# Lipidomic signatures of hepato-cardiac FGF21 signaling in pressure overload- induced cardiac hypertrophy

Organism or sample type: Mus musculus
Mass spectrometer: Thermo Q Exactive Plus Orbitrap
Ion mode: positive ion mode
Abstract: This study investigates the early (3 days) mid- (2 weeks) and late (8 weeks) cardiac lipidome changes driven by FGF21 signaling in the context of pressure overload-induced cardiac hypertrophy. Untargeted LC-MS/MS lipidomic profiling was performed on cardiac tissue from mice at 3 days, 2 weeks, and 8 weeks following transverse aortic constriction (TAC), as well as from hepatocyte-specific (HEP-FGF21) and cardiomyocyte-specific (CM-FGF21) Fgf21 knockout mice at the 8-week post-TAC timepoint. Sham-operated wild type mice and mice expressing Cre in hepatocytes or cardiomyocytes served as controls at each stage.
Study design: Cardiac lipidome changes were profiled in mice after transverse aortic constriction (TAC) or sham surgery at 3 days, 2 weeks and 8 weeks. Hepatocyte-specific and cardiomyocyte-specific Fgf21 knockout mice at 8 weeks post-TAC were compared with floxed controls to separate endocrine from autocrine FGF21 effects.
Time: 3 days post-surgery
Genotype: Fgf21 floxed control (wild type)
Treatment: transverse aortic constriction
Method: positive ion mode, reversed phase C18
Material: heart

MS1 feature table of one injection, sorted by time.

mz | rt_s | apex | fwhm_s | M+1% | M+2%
274.1640 | 332 | 9.4e4 | 53 | - | -
712.4896 | 332 | 6.6e4 | 5 | - | -
814.5349 | 333 | 1.4e6 | 7 | 50 | 8
850.6050 | 333 | 6.3e5 | 9 | 51 | 16
839.5530 | 333 | 4.4e5 | 10 | - | -
909.6312 | 333 | 3.8e5 | 8 | 60 | 15
820.5850 | 333 | 3.8e5 | 10 | - | -
923.6467 | 333 | 2.6e5 | 8 | 60 | 18
764.5387 | 333 | 2.5e5 | 5 | 59 | -
778.5539 | 333 | 1.7e5 | 5 | 47 | -
822.5267 | 333 | 1.6e5 | 23 | 51 | -
836.5876 | 333 | 1.0e5 | 8 | - | -
899.5119 | 333 | 8.8e4 | 5 | - | -
677.4327 | 333 | 8.5e4 | 4 | - | -
270.3147 | 333 | 8.1e4 | 54 | - | -
841.5579 | 333 | 6.5e4 | 10 | - | -
623.5025 | 334 | 4.1e5 | 11 | 43 | -
816.5528 | 334 | 2.9e5 | 10 | 66 | -
867.5841 | 334 | 1.9e5 | 10 | 71 | 19
599.5026 | 334 | 1.1e5 | 9 | 49 | -
362.2162 | 334 | 8.7e4 | 23 | - | -
909.6091 | 334 | 7.0e4 | 7 | - | -
895.6167 | 334 | 6.1e4 | 5 | - | -
1249.7372 | 335 | 2.6e5 | 6 | 62 | 29
1227.7553 | 335 | 1.4e5 | 7 | 71 | 27
582.4720 | 335 | 1.2e5 | 6 | - | -
526.4305 | 335 | 1.0e5 | 55 | - | -
835.6020 | 336 | 3.5e5 | 11 | 24 | 14
832.4858 | 336 | 1.5e5 | 5 | 41 | -
880.5833 | 337 | 7.9e5 | 7 | 56 | -
906.5989 | 337 | 3.9e5 | 8 | 63 | 15
882.6013 | 337 | 3.9e5 | 8 | 57 | 21
840.5867 | 337 | 1.9e5 | 12 | 52 | -
845.4385 | 337 | 1.7e5 | 9 | - | -
848.5776 | 337 | 1.4e5 | 10 | 49 | -
318.1902 | 337 | 1.2e5 | 52 | - | -
776.5591 | 338 | 1.7e5 | 13 | - | -
880.5624 | 338 | 1.3e5 | 6 | - | -
704.5208 | 338 | 1.2e5 | 11 | - | -
445.3666 | 338 | 1.1e5 | 12 | - | -
